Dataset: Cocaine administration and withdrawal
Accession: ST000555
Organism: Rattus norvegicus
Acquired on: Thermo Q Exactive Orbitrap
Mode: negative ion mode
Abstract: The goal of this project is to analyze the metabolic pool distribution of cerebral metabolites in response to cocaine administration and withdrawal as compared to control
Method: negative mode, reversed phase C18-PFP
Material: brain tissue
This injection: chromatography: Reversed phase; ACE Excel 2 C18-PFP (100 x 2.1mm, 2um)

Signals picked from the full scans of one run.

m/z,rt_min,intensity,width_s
350.1,1.49,1.9e4,5
219.1,1.49,8.9e3,3
541.0,1.49,8.2e3,2
465.2,1.49,6.6e3,3
628.9,1.49,6.0e3,3
689.0,1.49,2.9e4,2
141.0,1.49,1.1e4,2
289.1,1.49,8.6e3,2
438.2,1.49,5.9e3,2
703.1,1.49,5.5e3,2
216.0,1.50,2.7e4,2
206.1,1.50,2.3e4,2
259.2,1.50,2.2e4,2
622.0,1.50,2.2e4,2
419.2,1.50,1.3e4,2
688.3,1.50,1.3e4,3
475.2,1.50,8.2e3,3
239.2,1.50,6.5e3,2
274.1,1.51,2.6e4,2
302.1,1.51,1.2e4,2
229.2,1.51,1.2e4,2
460.3,1.51,1.1e4,2
389.2,1.51,8.0e3,2
257.1,1.52,2.8e4,2
476.2,1.52,2.7e4,2
680.0,1.52,2.2e4,2
228.1,1.52,9.3e3,2
305.2,1.52,7.1e3,2
882.1,1.52,6.1e3,2
627.1,1.52,5.7e3,2
567.2,1.53,3.1e4,2
736.1,1.53,3.0e4,1
451.1,1.53,1.7e4,3
503.2,1.53,1.2e4,3
973.1,1.53,1.0e4,4
606.1,1.53,9.7e3,2
452.1,1.53,8.6e3,6
605.0,1.53,7.7e3,3
330.1,1.53,2.9e4,2
835.0,1.53,2.4e4,3
681.1,1.53,1.8e4,2
712.1,1.53,1.6e4,2
279.2,1.53,9.7e3,2
543.0,1.54,3.6e4,3
444.2,1.54,1.4e4,2
251.0,1.54,1.1e4,2
301.2,1.54,7.7e3,2
186.0,1.54,6.9e3,2
719.3,1.54,6.0e3,2
544.9,1.54,5.8e3,3
598.9,1.54,5.7e3,3
208.1,1.55,3.6e4,2
825.0,1.55,1.1e4,2
542.3,1.55,9.4e3,2
551.0,1.55,7.0e3,4
244.1,1.55,6.3e3,3
288.1,1.55,6.3e3,2
411.1,1.55,5.8e3,2
420.2,1.55,3.1e4,2
818.4,1.55,5.8e3,2
264.2,1.55,5.7e3,3
229.2,1.56,2.4e4,2
393.1,1.56,1.3e4,2
713.0,1.56,9.9e3,2
527.2,1.56,6.0e3,3
591.3,1.57,3.7e4,3
761.1,1.57,2.4e4,1
372.1,1.57,2.0e4,2
753.2,1.57,1.5e4,2
663.9,1.57,1.4e4,2
809.9,1.57,1.2e4,2
972.0,1.57,7.7e3,3
378.2,1.57,6.7e3,2
369.1,1.58,1.7e4,2
243.1,1.58,1.7e4,2
946.0,1.58,1.4e4,1
663.0,1.58,1.0e4,3
875.1,1.58,7.2e3,2
365.2,1.58,6.0e3,2
994.7,1.58,5.4e3,1
169.9,1.58,3.3e4,2
824.9,1.58,1.7e4,2
694.9,1.59,3.3e4,1
768.9,1.59,1.8e4,2
978.9,1.59,1.8e4,2
141.4,1.59,8.9e3,3
610.5,1.59,7.2e3,1
874.0,1.59,6.9e3,3
897.0,1.59,6.4e3,3
453.2,1.59,6.2e3,3
599.0,1.59,6.1e3,3
288.1,1.59,5.8e3,3
316.1,1.60,1.8e4,2
330.1,1.60,1.3e4,2
134.1,1.60,6.0e3,2
882.0,1.60,5.7e3,4
587.2,1.60,5.5e3,3
383.2,1.61,1.7e4,2
327.2,1.61,1.5e4,2
256.2,1.61,9.0e3,3
228.1,1.61,6.2e3,2
393.1,1.61,1.9e4,2
435.2,1.61,1.2e4,4
341.1,1.61,8.7e3,2
434.2,1.61,6.5e3,7
245.0,1.62,1.8e4,2
419.3,1.62,1.2e4,2
162.1,1.62,9.8e3,3
454.2,1.62,6.7e3,2
876.4,1.62,6.2e3,2
590.1,1.63,1.6e4,2
542.3,1.63,1.6e4,2
677.3,1.63,9.8e3,2
445.3,1.63,9.4e3,2
291.2,1.63,8.1e3,3
619.0,1.64,8.3e3,2
442.1,1.64,8.3e3,2
689.3,1.64,8.2e3,2
386.3,1.64,7.1e3,2
581.2,1.64,6.3e3,2
810.1,1.64,6.3e3,4
210.1,1.65,3.7e4,2
164.0,1.65,3.0e4,2
316.1,1.65,2.5e4,2
274.2,1.65,1.0e4,2
192.0,1.65,9.4e3,2
650.2,1.65,6.2e3,7
834.1,1.65,5.4e3,2
488.1,1.65,2.5e4,4
464.1,1.65,1.2e4,2
269.2,1.66,1.2e4,2
137.0,1.66,7.5e3,5
520.1,1.66,7.4e3,3
232.1,1.66,6.7e3,2
174.1,1.66,5.6e3,3
250.0,1.67,3.6e4,2
160.0,1.67,3.0e4,2
475.2,1.67,1.7e4,3
266.2,1.67,1.4e4,2
500.2,1.67,9.4e3,3
325.2,1.67,7.2e3,2
350.2,1.67,6.8e3,2
955.4,1.67,5.6e3,4
400.2,1.68,3.3e4,2
259.1,1.68,2.2e4,2
227.2,1.68,1.8e4,2
175.0,1.68,9.2e3,3
384.3,1.68,5.6e3,2
399.4,1.68,5.4e3,2
371.2,1.69,3.2e4,2
229.1,1.69,1.7e4,2
263.1,1.69,6.5e3,2
467.1,1.69,5.8e3,3
314.1,1.69,3.3e4,3
634.6,1.69,2.4e4,3
553.1,1.69,6.3e3,2
244.2,1.69,5.9e3,4
257.1,1.70,2.3e4,2
331.1,1.70,1.5e4,2
194.1,1.70,1.4e4,2
477.0,1.70,1.2e4,2
497.0,1.70,7.9e3,2
274.1,1.70,7.5e3,2
125.0,1.70,7.1e3,2
258.1,1.71,2.5e4,2
281.2,1.71,1.1e4,3
499.2,1.71,9.5e3,2
454.2,1.71,5.6e3,5
447.3,1.72,6.1e3,3
400.2,1.73,3.6e4,2
288.0,1.73,2.5e4,2
410.2,1.73,2.2e4,2
362.1,1.73,2.6e4,2
256.2,1.73,1.6e4,4
469.2,1.73,9.4e3,2
383.2,1.74,2.3e4,2
651.1,1.74,7.6e3,3
396.2,1.74,6.7e3,2
286.1,1.74,5.4e3,2
683.9,1.75,2.6e4,1
208.0,1.75,2.0e4,2
547.0,1.75,1.5e4,2
365.1,1.75,1.2e4,2
559.0,1.75,9.2e3,2
557.2,1.75,8.7e3,2
258.1,1.76,2.1e4,2
692.1,1.76,1.4e4,4
694.0,1.76,1.2e4,2
313.1,1.76,3.6e4,2
560.0,1.76,1.8e4,2
352.1,1.76,7.2e3,3
620.3,1.76,5.9e3,2
542.0,1.76,5.5e3,2
206.1,1.77,7.0e3,2
606.2,1.77,5.8e3,3
604.3,1.77,5.7e3,2
724.2,1.77,5.5e3,2
661.9,1.78,2.0e4,1
899.5,1.78,1.3e4,2
200.2,1.78,1.3e4,2
493.1,1.78,9.8e3,3
684.2,1.78,8.2e3,2
977.1,1.78,7.0e3,2
900.0,1.79,3.3e4,2
607.3,1.79,3.1e4,2
202.1,1.79,2.4e4,2
609.2,1.79,2.0e4,2
390.1,1.79,1.4e4,3
130.1,1.79,1.4e4,2
593.3,1.79,1.1e4,2
902.0,1.79,1.1e4,2
458.3,1.79,9.3e3,2
922.3,1.79,8.4e3,4
368.3,1.79,7.2e3,2
334.2,1.79,7.1e3,2
592.4,1.79,6.4e3,3
616.2,1.79,6.3e3,3
355.1,1.79,5.4e3,2
366.2,1.79,8.3e3,2
281.1,1.80,2.7e4,2
525.7,1.80,7.0e3,1
428.2,1.81,9.0e3,4
971.0,1.81,5.4e3,2
153.1,1.82,1.5e4,2
489.1,1.82,1.4e4,2
896.0,1.82,8.3e3,2
467.0,1.82,8.1e3,2
484.0,1.82,7.8e3,1
483.5,1.82,6.7e3,2
652.9,1.82,6.6e3,2
187.1,1.82,6.3e3,3
364.2,1.83,2.1e4,2
443.2,1.83,8.7e3,2
444.2,1.83,5.5e3,2
341.1,1.84,1.4e4,2
355.2,1.84,7.1e3,3
386.2,1.84,6.6e3,2
270.1,1.85,1.4e4,2
368.2,1.85,1.0e4,2
304.2,1.85,8.1e3,2
349.3,1.85,5.9e3,2
617.3,1.85,5.6e3,2
705.1,1.86,1.8e4,2
374.2,1.86,1.3e4,3
727.2,1.86,6.2e3,2
272.0,1.86,3.5e4,2
704.4,1.86,1.3e4,2
450.1,1.86,6.4e3,2
711.0,1.86,6.1e3,3
763.7,1.86,5.6e3,4
356.1,1.87,2.0e4,2
530.3,1.87,1.1e4,3
300.2,1.87,8.2e3,3
285.0,1.87,7.6e3,4
499.2,1.88,2.8e4,2
488.2,1.88,1.6e4,3
241.1,1.88,9.8e3,2
125.0,1.88,6.2e3,5
526.2,1.89,3.0e4,2
274.1,1.89,2.6e4,2
332.1,1.89,2.3e4,2
337.1,1.89,2.0e4,2
414.2,1.89,1.8e4,2
488.2,1.89,1.6e4,4
253.1,1.89,1.6e4,2
283.2,1.89,1.0e4,2
333.2,1.89,8.8e3,2
239.1,1.89,8.2e3,2
686.4,1.89,8.0e3,2
520.3,1.89,7.9e3,2
529.2,1.89,7.3e3,3
788.0,1.89,5.5e3,2
345.1,1.89,3.5e4,2
215.1,1.89,3.2e4,2
715.4,1.89,2.9e4,2
358.2,1.89,2.3e4,3
218.1,1.89,2.0e4,2
308.2,1.89,2.0e4,6
331.1,1.89,1.9e4,2
596.3,1.89,1.3e4,2
344.3,1.89,1.1e4,3
894.3,1.89,1.1e4,2
367.3,1.89,1.1e4,2
551.3,1.89,1.0e4,2
385.3,1.89,9.3e3,3
714.4,1.89,8.2e3,2
231.2,1.89,7.8e3,3
386.2,1.89,7.7e3,2
170.1,1.89,7.4e3,3
388.2,1.89,7.2e3,2
939.5,1.89,6.9e3,4
560.2,1.89,6.8e3,4
580.1,1.89,6.6e3,2
649.0,1.89,6.6e3,5
561.3,1.89,6.0e3,4
299.2,1.89,5.7e3,3
817.1,1.89,5.4e3,4
249.1,1.90,2.7e4,2
187.1,1.90,1.6e4,2
315.2,1.90,1.5e4,2
415.3,1.90,8.7e3,3
541.3,1.90,6.0e3,5
859.2,1.90,5.9e3,7
311.1,1.91,2.3e4,2
272.1,1.91,2.1e4,2
858.5,1.91,1.5e4,1
240.1,1.91,1.5e4,2
379.1,1.91,1.2e4,2
523.1,1.91,8.5e3,2
364.2,1.91,6.4e3,2
476.2,1.91,6.2e3,2
743.2,1.92,7.8e3,3
940.5,1.92,7.6e3,5
298.2,1.92,6.1e3,3
361.2,1.92,5.6e3,4
691.1,1.92,5.4e3,2
683.2,1.92,1.4e4,2
351.1,1.92,1.3e4,2
328.4,1.92,1.2e4,2
329.1,1.92,1.2e4,2
375.2,1.92,9.2e3,2
486.9,1.92,8.6e3,3
516.3,1.92,8.0e3,4
314.2,1.92,7.9e3,2
301.2,1.92,7.3e3,4
259.1,1.92,7.0e3,3
636.3,1.92,6.3e3,4
409.3,1.92,6.0e3,5
325.2,1.92,5.8e3,4
863.2,1.92,5.4e3,5
293.2,1.93,3.1e4,2
322.1,1.93,1.5e4,2
355.3,1.93,1.2e4,3
417.2,1.93,9.0e3,2
536.2,1.93,8.3e3,4
535.3,1.93,7.2e3,3
722.2,1.93,5.8e3,5
323.2,1.93,5.7e3,2
244.2,1.94,6.6e3,4
459.2,1.95,1.0e4,2
675.2,1.95,7.7e3,3
434.1,1.95,3.2e4,2
387.1,1.95,2.2e4,2
980.4,1.95,9.0e3,3
843.3,1.95,5.7e3,4
402.1,1.95,5.4e3,2
178.1,1.96,2.7e4,2
445.1,1.96,1.0e4,2
266.0,1.97,2.0e4,2
489.1,1.97,1.3e4,1
134.1,1.97,1.1e4,2
801.4,1.97,9.0e3,2
429.2,1.97,5.5e3,3
361.1,1.98,2.2e4,2
319.1,1.98,1.4e4,3
842.3,1.98,8.5e3,3
488.3,1.98,5.7e3,3
639.2,1.99,5.5e3,4
477.2,1.99,1.8e4,2
381.2,1.99,6.4e3,2
875.0,1.99,5.7e3,4
592.3,2.00,1.0e4,3
879.2,2.01,5.5e3,5
475.2,2.02,1.1e4,3
637.2,2.02,1.1e4,2
962.4,2.02,6.5e3,3
961.4,2.02,5.8e3,2
175.1,2.03,1.8e4,2
174.1,2.03,1.4e4,2
178.1,2.03,1.0e4,2
702.3,2.03,6.7e3,5
173.0,2.03,3.1e4,2
416.2,2.03,2.5e4,2
311.1,2.03,1.2e4,1
331.1,2.04,3.1e4,2
494.0,2.04,1.7e4,3
257.3,2.04,1.2e4,3
438.0,2.04,1.0e4,2
471.0,2.04,7.2e3,1
179.1,2.04,6.9e3,3
406.2,2.04,6.6e3,2
754.1,2.05,2.6e4,2
776.3,2.05,1.5e4,2
849.8,2.05,8.7e3,3
622.2,2.05,7.0e3,2
425.3,2.05,6.5e3,2
411.2,2.05,2.6e4,2
930.1,2.05,1.9e4,2
540.3,2.05,1.8e4,3
616.1,2.05,8.5e3,3
182.0,2.06,2.1e4,2
502.1,2.07,1.8e4,2
549.2,2.07,1.4e4,2
129.1,2.07,9.5e3,2
315.2,2.07,9.1e3,2
261.1,2.07,6.4e3,3
309.1,2.08,3.2e4,2
395.2,2.08,1.6e4,3
310.2,2.08,1.2e4,2
295.1,2.08,8.8e3,2
